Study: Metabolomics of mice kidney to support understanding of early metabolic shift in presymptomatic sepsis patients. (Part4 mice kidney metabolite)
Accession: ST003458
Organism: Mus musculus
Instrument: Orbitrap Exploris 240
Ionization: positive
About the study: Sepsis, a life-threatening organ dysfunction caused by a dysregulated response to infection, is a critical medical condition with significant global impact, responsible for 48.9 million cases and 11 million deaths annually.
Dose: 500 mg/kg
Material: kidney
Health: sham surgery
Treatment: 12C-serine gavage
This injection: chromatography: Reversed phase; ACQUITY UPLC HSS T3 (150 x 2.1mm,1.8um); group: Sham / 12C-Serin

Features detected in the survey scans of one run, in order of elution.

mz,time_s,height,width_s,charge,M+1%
204.134,281,7.0e5,3,-,-
327.682,281,6.0e5,3,-,-
144.066,281,2.2e5,4,-,-
359.204,282,8.2e5,3,-,-
303.166,283,3.4e5,4,-,-
436.199,283,3.3e5,2,-,-
325.148,283,1.8e5,3,-,-
318.130,283,1.8e5,3,-,-
260.197,283,1.1e6,3,1,13
307.025,283,9.6e5,3,1,16
345.028,283,7.3e5,3,-,-
347.028,283,4.8e5,2,-,-
357.250,283,3.6e5,3,-,-
79.042,283,3.5e5,3,-,-
222.980,283,3.3e5,3,-,-
78.034,283,2.1e5,3,-,-
240.991,283,1.9e5,3,-,-
386.921,283,1.9e5,2,-,-
202.004,283,1.8e5,5,-,-
368.910,283,1.8e5,3,-,-
365.174,284,5.6e5,3,-,-
269.097,284,5.3e5,3,-,-
145.037,284,3.6e5,3,-,-
90.055,284,2.9e5,4,-,-
250.144,284,1.8e5,8,-,-
215.139,285,1.3e6,3,1,13
185.165,285,8.9e5,3,1,13
251.106,285,4.9e5,3,-,-
294.181,285,1.2e6,3,1,18
371.151,285,1.2e6,3,-,-
258.174,285,5.9e5,3,2,22
374.240,285,4.3e5,3,-,-
515.804,285,1.9e5,2,-,-
500.319,286,6.9e5,3,2,54
375.188,286,3.0e5,3,-,-
315.166,286,2.7e5,3,-,-
200.103,286,1.9e5,3,-,-
318.166,287,2.0e5,5,-,-
286.187,287,3.4e5,3,-,-
427.230,287,3.1e5,2,-,-
